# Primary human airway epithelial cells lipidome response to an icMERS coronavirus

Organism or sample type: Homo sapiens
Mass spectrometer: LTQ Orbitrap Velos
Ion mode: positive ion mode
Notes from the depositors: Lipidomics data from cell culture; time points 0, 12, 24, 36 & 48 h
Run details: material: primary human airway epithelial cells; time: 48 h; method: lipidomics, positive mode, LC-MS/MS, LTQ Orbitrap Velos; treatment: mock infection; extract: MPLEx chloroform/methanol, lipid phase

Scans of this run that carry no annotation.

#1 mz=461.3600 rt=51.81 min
85.100 344
97.126 21
99.100 256
113.031 46
141.060 728
149.016 98
155.105 477
167.082 30
288.257 116
289.132 910
303.182 999
307.145 432
321.204 243
387.248 25
415.504 30
425.484 40
444.393 23
446.970 31

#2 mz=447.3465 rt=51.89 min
85.090 197
141.071 657
148.958 98
289.126 940
307.128 297
343.111 57
429.413 110
430.445 50
431.105 999

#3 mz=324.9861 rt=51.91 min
109.045 113
117.055 116
151.102 100
205.098 77
219.149 97
225.247 105
237.084 91
239.243 74
247.178 118
264.302 90
265.198 207
267.329 230
269.263 141
279.247 103
289.248 94
306.317 237
307.248 999
308.249 111

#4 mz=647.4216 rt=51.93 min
379.391 38
423.323 143
479.284 634
480.354 93
535.377 687
536.350 124
587.628 56
589.589 32
591.446 999
592.425 67
611.692 32
628.797 58
629.678 202
630.514 63

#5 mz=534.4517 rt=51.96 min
356.384 603
357.185 53
434.401 61
447.369 61
473.670 45
474.457 203
476.490 139
478.383 138
479.358 85
488.509 84
498.558 137
499.434 84
504.494 61
506.401 72
516.463 999
517.372 357
518.517 44
525.818 56

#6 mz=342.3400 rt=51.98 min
88.045 201
90.038 709
96.960 44
111.114 46
222.187 47
223.033 41
226.260 45
246.188 54
282.302 999
289.308 44
300.315 60
308.333 102
314.390 73
324.264 546
325.173 195
326.044 464
327.036 385
333.763 45

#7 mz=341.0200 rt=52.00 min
324.986 171
341.017 999

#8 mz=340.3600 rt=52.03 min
324.986 83
340.357 999

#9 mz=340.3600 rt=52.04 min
81.089 57
154.154 44
200.242 34
233.202 47
248.291 43
252.291 40
253.252 50
266.306 87
280.243 41
284.234 87
285.271 74
304.348 106
305.214 34
307.148 32
322.365 669
323.327 182
324.963 999
325.862 51

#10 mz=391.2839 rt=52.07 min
71.096 124
113.067 293
149.032 974
167.042 203
260.944 195
279.141 999
373.421 90

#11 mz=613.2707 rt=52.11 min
239.261 228
300.371 21
340.019 138
355.149 71
356.121 129
357.100 170
358.109 183
452.466 45
482.482 80
483.514 39
553.595 22
557.482 23
594.641 418
596.046 999
596.910 26

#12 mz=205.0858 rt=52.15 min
90.037 689
106.922 708
107.084 999
118.092 700
126.020 954
133.856 790
